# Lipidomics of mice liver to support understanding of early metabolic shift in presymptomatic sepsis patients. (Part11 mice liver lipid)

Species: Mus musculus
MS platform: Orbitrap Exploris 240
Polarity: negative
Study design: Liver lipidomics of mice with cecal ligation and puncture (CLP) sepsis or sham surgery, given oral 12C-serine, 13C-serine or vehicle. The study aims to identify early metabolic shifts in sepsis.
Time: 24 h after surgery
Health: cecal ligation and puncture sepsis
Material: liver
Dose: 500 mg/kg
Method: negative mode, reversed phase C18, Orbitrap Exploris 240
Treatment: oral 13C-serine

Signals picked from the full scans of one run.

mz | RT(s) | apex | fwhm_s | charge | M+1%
224.027 | 836 | 1.8e5 | 3 | - | -
1348.225 | 836 | 1.8e5 | 3 | - | -
1361.291 | 836 | 1.8e5 | 3 | 1 | 80
1376.187 | 836 | 1.8e5 | 3 | 1 | 66
1273.306 | 836 | 1.6e5 | 3 | - | -
1169.237 | 836 | 1.6e5 | 5 | 1 | 115
1153.190 | 836 | 1.5e5 | 3 | 1 | 57
1351.174 | 836 | 1.5e5 | 3 | 1 | 63
225.025 | 836 | 1.4e5 | 5 | - | -
871.691 | 836 | 1.3e5 | 4 | 1 | 52
1360.298 | 836 | 1.3e5 | 3 | - | -
1374.187 | 836 | 1.2e5 | 3 | 1 | 100
1346.217 | 836 | 1.2e5 | 3 | 1 | 113
387.097 | 836 | 1.2e5 | 3 | - | -
203.074 | 836 | 1.2e5 | 4 | - | -
1367.258 | 836 | 1.1e5 | 3 | - | -
1331.252 | 836 | 9.8e4 | 3 | 1 | 104
1350.185 | 836 | 9.4e4 | 3 | - | -
1098.203 | 836 | 8.5e4 | 4 | 1 | 88
1359.297 | 836 | 7.9e4 | 3 | - | -
1388.169 | 836 | 7.7e4 | 3 | - | -
1291.274 | 836 | 7.3e4 | 3 | 1 | 107
975.630 | 836 | 7.1e4 | 4 | 1 | 62
430.860 | 836 | 6.4e4 | 22 | - | -
1330.249 | 836 | 5.7e4 | 4 | - | -
913.662 | 836 | 3.3e5 | 4 | 1 | 73
1326.169 | 836 | 2.8e5 | 4 | - | -
567.088 | 836 | 1.6e5 | 3 | - | -
981.650 | 836 | 1.5e5 | 5 | 1 | 77
1368.257 | 836 | 1.5e5 | 3 | 1 | 113
232.915 | 836 | 1.5e5 | 94 | - | -
723.593 | 836 | 1.3e5 | 3 | - | -
201.071 | 836 | 1.2e5 | 5 | - | -
1387.264 | 836 | 1.2e5 | 3 | - | -
1229.204 | 836 | 1.1e5 | 5 | 1 | 100
835.646 | 836 | 1.1e5 | 4 | - | -
1151.188 | 836 | 9.7e4 | 4 | 1 | 93
241.057 | 836 | 8.6e4 | 3 | - | -
1386.266 | 836 | 8.2e4 | 3 | - | -
1050.639 | 836 | 8.1e4 | 5 | - | -
1278.102 | 836 | 7.5e4 | 9 | 1 | 101
1043.620 | 836 | 7.4e4 | 5 | - | -
1364.187 | 836 | 5.7e4 | 3 | - | -
1097.209 | 836 | 5.7e4 | 5 | - | -
666.841 | 837 | 6.2e4 | 28 | - | -
1175.177 | 838 | 9.9e4 | 9 | - | -
1177.178 | 838 | 9.8e4 | 10 | - | -
1194.162 | 838 | 9.6e4 | 3 | 1 | 71
1204.181 | 838 | 6.7e4 | 4 | 1 | 103
1193.164 | 838 | 6.6e4 | 3 | - | -
1280.101 | 838 | 5.6e4 | 8 | - | -
1055.245 | 842 | 3.4e5 | 5 | 1 | 100
1169.238 | 842 | 1.7e5 | 5 | 1 | 103
1085.129 | 842 | 1.7e5 | 5 | 1 | 91
1091.222 | 842 | 1.3e5 | 5 | - | -
846.660 | 842 | 1.3e5 | 6 | - | -
1094.221 | 842 | 1.2e5 | 5 | 1 | 77
1157.169 | 842 | 1.1e5 | 10 | 1 | 103
461.116 | 842 | 1.1e5 | 4 | 1 | 41
667.608 | 842 | 8.3e4 | 3 | 1 | 38
657.579 | 842 | 5.9e4 | 3 | 1 | 50
1125.208 | 842 | 5.8e4 | 5 | 1 | 111
966.196 | 842 | 2.3e5 | 5 | 1 | 97
637.589 | 842 | 1.4e5 | 5 | 1 | 41
666.604 | 842 | 1.1e5 | 5 | - | -
654.580 | 842 | 7.0e4 | 4 | - | -
743.139 | 843 | 2.7e5 | 5 | 1 | 66
627.559 | 843 | 6.1e4 | 6 | 1 | 38
746.138 | 844 | 7.2e4 | 5 | 1 | 46
720.371 | 845 | 1.6e5 | 4 | 1 | 38
710.631 | 845 | 1.2e5 | 5 | 1 | 43
700.602 | 845 | 7.9e4 | 5 | 1 | 69
756.591 | 846 | 1.5e5 | 5 | 1 | 50
691.581 | 846 | 3.3e5 | 4 | 1 | 50
746.592 | 846 | 2.6e5 | 5 | 1 | 48
1026.162 | 846 | 2.6e5 | 5 | 1 | 97
1025.162 | 846 | 2.5e5 | 5 | - | -
1118.211 | 846 | 1.5e5 | 5 | 1 | 62
792.581 | 846 | 1.0e5 | 4 | 1 | 63
692.620 | 846 | 8.8e4 | 5 | 1 | 62
1153.189 | 846 | 7.1e4 | 5 | - | -
642.560 | 847 | 2.1e5 | 3 | 1 | 56
665.566 | 847 | 8.7e4 | 5 | 1 | 60
720.575 | 847 | 8.4e4 | 5 | 1 | 56
1139.244 | 847 | 8.5e4 | 3 | 1 | 85
352.912 | 847 | 5.6e4 | 29 | - | -
842.672 | 848 | 1.2e5 | 4 | 1 | 68
1085.129 | 849 | 1.2e5 | 4 | - | -
1087.128 | 849 | 1.3e5 | 3 | 1 | 75
1205.262 | 849 | 8.2e4 | 11 | 1 | 115
758.606 | 851 | 2.3e5 | 5 | 1 | 51
826.594 | 851 | 6.1e4 | 5 | 1 | 45
1412.214 | 852 | 3.3e5 | 4 | 1 | 92
668.575 | 852 | 2.7e5 | 4 | - | -
1334.304 | 852 | 2.1e5 | 4 | 1 | 111
1400.185 | 852 | 2.0e5 | 4 | 1 | 125
203.087 | 852 | 2.0e5 | 3 | - | -
224.027 | 852 | 1.5e5 | 3 | - | -
1422.243 | 852 | 1.5e5 | 3 | - | -
1347.325 | 852 | 1.2e5 | 3 | 1 | 105
